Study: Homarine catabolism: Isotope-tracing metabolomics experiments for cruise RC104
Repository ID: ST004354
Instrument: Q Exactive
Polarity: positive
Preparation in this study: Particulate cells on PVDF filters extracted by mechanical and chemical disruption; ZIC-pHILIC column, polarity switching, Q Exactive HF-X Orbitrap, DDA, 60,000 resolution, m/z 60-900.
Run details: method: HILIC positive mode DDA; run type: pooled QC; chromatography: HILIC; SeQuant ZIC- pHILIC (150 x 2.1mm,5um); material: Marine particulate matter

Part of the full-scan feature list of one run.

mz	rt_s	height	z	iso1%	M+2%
301.9515	1026	1.1e4	-	-	-
558.9172	1026	9.1e3	-	-	-
543.9407	1027	1.0e4	-	-	-
180.0727	1027	1.0e4	-	-	-
142.0479	1029	1.6e4	-	-	-
359.1381	1029	9.5e3	-	-	-
95.0486	1030	5.9e4	-	-	-
83.0161	1030	3.2e4	-	-	-
83.5364	1030	1.2e4	-	-	-
176.0253	1030	1.0e4	-	-	-
184.0748	1030	8.9e3	-	-	-
502.9140	1032	1.1e4	-	-	-
319.1140	1033	8.4e3	-	-	-
132.9657	1035	1.1e4	-	-	-
243.0162	1035	8.0e3	-	-	-
160.0226	1036	9.7e3	-	-	-
165.1465	1036	8.7e3	-	-	-
101.0349	1036	8.6e3	-	-	-
89.0602	1036	7.9e3	-	-	-
142.0036	1036	7.8e3	-	-	-
165.0638	1037	5.1e4	-	-	-
167.0613	1037	1.2e4	-	-	-
109.0763	1037	9.8e3	-	-	-
500.9473	1037	9.2e3	-	-	-
330.9749	1037	8.5e3	-	-	-
88.0883	1037	8.3e3	-	-	-
228.0686	1039	4.0e4	-	-	-
126.0349	1039	1.2e4	-	-	-
172.1159	1039	1.1e4	-	-	-
329.9638	1039	7.8e3	-	-	-
198.0090	1040	4.0e4	-	-	-
127.0727	1040	2.5e4	-	-	-
119.0358	1040	1.0e4	-	-	-
75.0940	1040	9.1e3	-	-	-
117.1388	1040	8.7e3	-	-	-
95.0859	1040	8.7e3	-	-	-
256.2631	1042	1.0e4	-	-	-
170.0268	1042	9.7e3	-	-	-
229.1989	1042	7.8e3	-	-	-
101.1076	1043	1.1e4	-	-	-
